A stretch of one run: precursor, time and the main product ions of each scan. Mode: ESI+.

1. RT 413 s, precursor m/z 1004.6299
810.6008 (100)
814.6161 (17)
184.0727 (10)
868.6505 (9)
1004.6277 (7)
813.6251 (1)

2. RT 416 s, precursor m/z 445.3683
445.3647 (100)
139.0766 (33)
307.3024 (26)
427.3548 (15)
289.2924 (11)
137.0627 (9)
149.1334 (8)
217.1179 (7)
137.0993 (6)
221.1237 (5)
193.0835 (5)
153.1268 (3)
165.0943 (2)
151.0865 (2)

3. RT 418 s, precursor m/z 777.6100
627.5342 (100)
341.3059 (35)
719.5751 (9)
388.2920 (9)
387.2882 (8)
184.0735 (7)
636.5414 (5)
395.3185 (5)
330.2801 (4)
390.2786 (3)
391.2794 (3)
203.1804 (3)
361.2762 (3)
267.2681 (2)
185.0762 (2)
310.3120 (2)
269.2273 (2)
339.2891 (2)
414.3068 (2)
186.0780 (1)
413.3061 (1)

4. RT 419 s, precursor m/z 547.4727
547.4698 (100)
262.2544 (75)
263.2552 (11)
280.2648 (11)
264.2688 (9)
528.5190 (6)
516.5071 (4)
250.2556 (4)
528.4993 (4)
149.1325 (2)
284.2972 (2)
305.1380 (2)
285.2375 (2)
252.2806 (1)
319.2625 (1)
529.5160 (1)
250.2440 (1)
69.0731 (1)
305.1526 (1)
283.2838 (1)
282.2686 (1)
71.0899 (1)

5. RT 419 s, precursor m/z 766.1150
764.5604 (100)
387.2893 (67)
378.2774 (24)
623.5429 (16)
627.5367 (8)
388.2931 (5)
280.3031 (3)
624.5474 (3)
746.5471 (3)
293.2849 (2)
510.2978 (2)
379.2800 (1)
184.0729 (1)
763.5988 (1)
603.5384 (1)
361.2718 (1)
389.3006 (1)
404.2903 (1)

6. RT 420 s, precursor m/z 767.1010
764.5591 (100)
387.2896 (45)
765.5593 (21)
388.2906 (18)
623.5422 (17)
378.2775 (15)
625.5445 (9)
184.0726 (9)
627.5308 (8)
625.5170 (7)
624.5444 (5)
379.2826 (5)
389.2948 (4)
746.5549 (4)
723.4894 (4)
656.5358 (3)
280.3042 (2)
164.0075 (2)
723.5085 (2)
603.5358 (2)
510.2838 (2)
293.2896 (2)
452.3136 (2)
341.3089 (1)
356.2950 (1)
404.2867 (1)
605.5220 (1)

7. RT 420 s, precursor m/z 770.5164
629.5422 (100)
628.5380 (24)
627.5358 (12)
342.3101 (6)
341.3062 (5)
343.3124 (3)
766.5559 (2)
764.5591 (2)
768.1258 (1)

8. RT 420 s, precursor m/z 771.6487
630.5481 (100)
629.5435 (57)
628.5386 (18)
342.3099 (6)
343.3116 (4)
627.5345 (4)
341.3059 (4)
184.0735 (3)

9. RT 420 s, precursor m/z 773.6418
630.5490 (100)
771.5672 (46)
629.5447 (19)
628.5403 (11)
632.5593 (7)
184.0737 (7)
342.3080 (4)
604.5345 (4)
343.3111 (3)
631.5475 (2)
341.3047 (2)
344.3147 (1)
770.5393 (1)

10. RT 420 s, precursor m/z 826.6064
826.6136 (100)
790.5386 (86)
627.5350 (31)
768.5540 (29)
649.5158 (23)
787.6030 (18)
184.0738 (11)
747.4967 (9)
789.6094 (3)
185.0768 (2)
341.3048 (2)
605.5529 (2)
186.0770 (1)
59.0642 (1)

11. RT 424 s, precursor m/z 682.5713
337.2746 (100)
653.5506 (46)
665.5104 (24)
385.2724 (22)
311.2474 (21)
610.5870 (21)
632.5269 (13)
647.5048 (9)
534.5240 (8)
361.2735 (6)
615.4990 (6)
293.2278 (5)
227.1798 (3)
269.2293 (3)
264.2707 (2)
263.2360 (2)
597.4941 (2)
175.1479 (2)
575.4925 (2)
211.1480 (2)
203.1785 (2)
287.2368 (2)
185.1317 (2)
163.1480 (2)
201.1645 (2)
338.2812 (2)
171.1157 (2)
336.2175 (2)
161.1337 (2)
159.1181 (2)
199.1496 (2)
680.3825 (2)
632.5991 (1)
213.1642 (1)
339.2815 (1)
145.1005 (1)

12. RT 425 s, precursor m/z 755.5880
337.2751 (100)
682.5410 (97)
391.3109 (27)
665.5116 (26)
653.5477 (24)
390.3087 (24)
385.2732 (19)
614.5530 (16)
392.3146 (14)
389.3077 (13)
365.2637 (13)
610.5845 (11)
311.2376 (9)
647.5031 (9)
366.2672 (7)
632.5218 (7)
293.2294 (6)
534.5209 (5)
361.2763 (5)
367.2742 (5)
364.2628 (5)
615.4924 (3)
613.5557 (3)
227.1781 (3)
614.5187 (3)
311.2580 (2)
515.3212 (2)
737.5380 (2)
597.4881 (2)
269.2268 (2)
199.1510 (2)
612.5413 (2)
339.2932 (2)
514.3120 (2)
171.1139 (2)
279.2633 (1)

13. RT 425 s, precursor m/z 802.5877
653.5499 (100)
794.5978 (90)
744.5886 (68)
184.0736 (39)
603.5314 (5)
185.0753 (4)
186.0769 (2)
367.3196 (1)
387.2913 (1)

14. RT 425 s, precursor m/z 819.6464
802.6234 (100)
184.0737 (91)
744.5896 (47)
761.5878 (30)
794.5957 (27)
653.5494 (22)
185.0764 (13)
603.5350 (5)
817.0120 (4)
801.6254 (3)

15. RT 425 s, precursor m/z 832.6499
819.6061 (100)
774.5997 (51)
184.0725 (17)
773.5040 (10)
771.6087 (9)
829.6688 (8)
649.5169 (7)
761.5914 (6)
829.5534 (4)
802.6268 (4)
829.6133 (3)
744.5936 (3)
630.5555 (2)
818.6035 (2)
760.5674 (2)
802.6559 (2)
653.5447 (2)
829.5023 (1)
647.5840 (1)
646.4975 (1)
634.5856 (1)
829.4811 (1)
829.7239 (1)
794.6105 (1)

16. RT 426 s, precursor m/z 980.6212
832.5817 (100)
774.6002 (75)
786.5988 (73)
819.6072 (64)
184.0736 (21)
773.5041 (15)
649.5128 (12)
829.6793 (7)
761.5814 (5)
771.6110 (4)
802.6346 (4)
832.6816 (3)
802.6064 (2)
829.6224 (2)
829.4881 (2)
829.5352 (2)
829.5842 (1)
789.4773 (1)
630.5670 (1)
744.5574 (1)
829.9595 (1)
744.5882 (1)
627.5267 (1)
786.4939 (1)
551.3188 (1)

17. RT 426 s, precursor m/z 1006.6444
812.6151 (100)
786.5964 (62)
1006.6378 (44)
832.5806 (42)
819.6110 (26)
774.5980 (24)
184.0737 (20)
980.6261 (14)
649.5108 (7)
773.5039 (6)
832.6502 (3)
980.6749 (3)
761.5839 (2)
829.6387 (2)
832.5126 (1)
771.6248 (1)
744.5674 (1)
811.5974 (1)

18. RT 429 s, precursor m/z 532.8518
264.2685 (100)
516.5120 (46)
462.2953 (20)
264.2425 (5)
359.0288 (5)
462.2458 (4)
247.2385 (4)

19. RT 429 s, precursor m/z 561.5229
561.5235 (100)
264.2688 (42)
516.5118 (16)
305.2871 (8)
307.2992 (5)
279.2675 (5)
462.3080 (4)
81.0721 (3)
543.4908 (3)
149.1321 (2)
516.5474 (2)
69.0752 (2)
279.2783 (2)
237.2215 (2)
516.4911 (2)
79.0569 (1)
287.2722 (1)
265.2535 (1)
147.1169 (1)
109.1020 (1)
95.0888 (1)
67.0564 (1)
83.0915 (1)
135.1158 (1)
289.2917 (1)
239.2310 (1)
69.0338 (1)
559.7221 (1)
97.1034 (1)
85.1056 (1)

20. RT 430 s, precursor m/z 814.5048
800.6152 (100)
184.0735 (45)
185.0760 (5)
814.5079 (5)
800.5342 (3)
757.5056 (2)
186.0769 (2)
367.1943 (2)
659.5363 (1)
771.4737 (1)

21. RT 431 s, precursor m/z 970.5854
814.6202 (100)
850.6294 (83)
776.5559 (34)
970.5846 (32)
800.6177 (23)
814.5071 (20)
184.0727 (16)
385.2722 (6)
813.6196 (5)
392.2881 (5)
195.0353 (5)
635.5422 (3)
800.6492 (3)
771.4866 (3)
790.4935 (3)
776.6049 (2)
367.1952 (2)
792.6043 (2)
792.5656 (1)
790.5322 (1)
850.7070 (1)
185.0750 (1)
813.5723 (1)
774.0964 (1)

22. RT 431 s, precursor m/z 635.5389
635.5396 (100)
573.4884 (73)
307.3022 (13)
600.5046 (8)
618.5093 (7)
337.2743 (6)
338.2762 (6)
573.5456 (3)
289.2924 (2)
95.0869 (2)
145.0992 (2)
633.5317 (1)
171.1208 (1)
143.0870 (1)
135.1217 (1)
339.2918 (1)
81.0721 (1)
291.2124 (1)
163.1461 (1)
121.0994 (1)
83.0891 (1)
159.1181 (1)
133.1049 (1)
175.1438 (1)
618.5500 (1)
600.4688 (1)
617.5259 (1)
161.1359 (1)
149.1344 (1)
338.2993 (1)
71.0877 (1)

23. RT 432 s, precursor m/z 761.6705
184.0733 (100)
728.5583 (85)
339.2904 (75)
390.2776 (29)
185.0759 (21)
587.5396 (18)
292.3013 (4)
186.0768 (4)
759.1842 (3)
703.5461 (3)
710.5439 (2)

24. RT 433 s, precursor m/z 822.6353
822.6307 (100)
764.6061 (59)
184.0733 (17)
798.5408 (15)
763.6045 (9)
798.6210 (7)
755.4976 (3)
185.0759 (3)
763.5192 (2)
785.6469 (2)
639.5298 (2)
681.5714 (1)
785.5889 (1)
186.0775 (1)
657.5225 (1)

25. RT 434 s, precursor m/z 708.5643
641.5423 (100)
587.5375 (20)
561.4897 (20)
708.5576 (18)
355.3210 (14)
596.5253 (13)
363.2888 (10)
337.2719 (9)
311.2632 (7)
299.2618 (7)
623.5016 (5)
325.2777 (5)
339.2965 (4)
387.2817 (3)
641.5991 (3)
203.1805 (3)
305.2822 (2)
245.2268 (2)
287.2391 (2)
269.2273 (2)
145.1033 (1)
297.2350 (1)
285.2207 (1)
171.1175 (1)
363.3346 (1)
361.2704 (1)
623.5369 (1)
285.2112 (1)

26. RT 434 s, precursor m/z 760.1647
184.0734 (100)
641.5364 (68)
708.5605 (15)
587.5361 (11)
618.5490 (10)
561.4866 (10)
363.2850 (10)
596.5264 (8)
355.3224 (6)
299.2611 (4)
337.2753 (4)
623.5123 (3)
185.0742 (3)
387.2868 (3)
385.2731 (2)
325.2745 (2)
587.5682 (2)
741.6294 (2)
691.5267 (2)
311.2631 (2)
673.5258 (2)
339.2868 (2)
86.0966 (2)
311.2463 (2)
185.1314 (1)
269.2243 (1)
617.5391 (1)
293.2281 (1)
596.5790 (1)
297.2412 (1)
287.2388 (1)

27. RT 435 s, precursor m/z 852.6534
762.5993 (100)
820.6223 (75)
184.0734 (31)
794.6021 (23)
679.5638 (4)
792.5129 (3)

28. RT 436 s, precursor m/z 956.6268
762.6008 (100)
956.6285 (32)
184.0733 (12)
820.6237 (7)
852.6420 (6)
794.6055 (6)
760.1979 (1)
792.5064 (1)

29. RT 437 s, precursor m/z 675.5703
599.5026 (100)
337.2740 (97)
634.5397 (70)
617.5123 (68)
339.2906 (17)
335.2601 (13)
617.1812 (4)
59.0647 (3)
263.2357 (3)
311.2595 (3)
261.2209 (3)
525.4621 (3)
363.2886 (3)
245.2272 (2)
505.4085 (2)
163.1478 (2)
243.2080 (1)
543.4728 (1)
161.1349 (1)
289.2575 (1)
547.4415 (1)
175.1485 (1)
519.4323 (1)
615.1806 (1)

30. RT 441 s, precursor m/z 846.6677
788.6138 (100)
846.6675 (20)
184.0741 (12)
812.6667 (4)
786.1226 (1)

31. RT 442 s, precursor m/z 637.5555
637.5515 (100)
523.4716 (51)
313.2743 (24)
285.2432 (18)
307.3013 (13)
558.5116 (10)
510.2997 (4)
602.5104 (3)
541.4803 (3)
541.4048 (2)
341.3030 (1)
619.5447 (1)
145.1004 (1)
211.2076 (1)
620.5301 (1)
135.1170 (1)
337.2834 (1)
159.1180 (1)
340.2782 (1)
69.0359 (1)
121.1012 (1)
95.0844 (1)
187.1537 (1)
229.2144 (1)
55.0599 (1)
69.0704 (1)
635.5427 (1)
149.1310 (1)
143.0912 (1)
173.1421 (1)
257.2140 (1)
131.0856 (1)

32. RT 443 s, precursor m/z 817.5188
800.6121 (100)
184.0732 (22)
759.5761 (10)
817.5234 (7)
757.5112 (7)
659.5599 (4)
185.0766 (4)
186.0776 (2)
778.5754 (2)
758.5747 (1)
637.5537 (1)

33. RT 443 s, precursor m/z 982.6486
788.6147 (100)
838.6314 (75)
982.6448 (37)
184.0735 (17)
639.5708 (1)

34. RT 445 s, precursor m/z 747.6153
606.5534 (100)
605.5505 (61)
184.0734 (3)

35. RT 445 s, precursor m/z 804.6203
655.5670 (100)
796.5959 (73)
804.6154 (51)
746.5698 (16)
605.5510 (15)
606.5551 (6)
184.0742 (5)
747.5803 (2)
663.5614 (2)
387.2916 (2)
621.4825 (2)
369.3365 (1)
415.3197 (1)
745.4841 (1)

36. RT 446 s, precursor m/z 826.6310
814.6326 (100)
826.6294 (48)
184.0744 (47)
768.5714 (1)
767.4933 (1)
627.5408 (1)

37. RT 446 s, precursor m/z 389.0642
195.0366 (100)
371.0542 (23)
116.9685 (11)
389.0647 (5)
329.0066 (2)
134.9787 (1)
152.9891 (1)
310.9978 (1)

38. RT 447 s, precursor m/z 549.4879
549.4881 (100)
195.0364 (24)
264.2687 (13)
265.2730 (13)
371.0530 (7)
531.5306 (3)
283.2819 (2)
282.2788 (2)
389.0648 (2)
252.2694 (2)
519.5343 (1)
547.7525 (1)
239.2362 (1)
253.2715 (1)
237.2226 (1)
329.0092 (1)
211.2055 (1)
95.0872 (1)
135.1154 (1)
219.2112 (1)

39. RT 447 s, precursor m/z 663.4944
643.5273 (100)
660.5537 (69)
663.4890 (66)
625.5211 (39)
337.2726 (27)
311.2586 (16)
363.2894 (15)
641.5079 (12)
550.5468 (9)
361.2730 (9)
660.6348 (9)
549.5364 (8)
389.3016 (8)
339.2912 (7)
313.2703 (6)
315.2707 (6)
289.2511 (5)
308.2985 (4)
353.3553 (4)
660.6643 (4)
389.3206 (3)
314.2736 (3)
297.2574 (3)
549.4758 (3)
549.5082 (3)
287.2359 (2)
271.2405 (2)
264.2653 (2)
265.2739 (2)
641.4804 (2)
335.2627 (2)
337.3023 (2)
607.3890 (2)
407.3060 (2)
385.2790 (2)
163.1525 (2)

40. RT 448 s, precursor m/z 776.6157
776.6113 (100)
631.5656 (55)
772.5859 (28)
184.0734 (17)
385.2735 (5)
392.2921 (4)
733.5096 (2)
635.5384 (2)
716.5593 (2)

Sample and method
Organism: Rattus norvegicus
Preparation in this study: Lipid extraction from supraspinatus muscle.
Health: rotator cuff tear
Time: 30 days after surgery
Setting: left shoulder
Material: supraspinatus muscle
Title: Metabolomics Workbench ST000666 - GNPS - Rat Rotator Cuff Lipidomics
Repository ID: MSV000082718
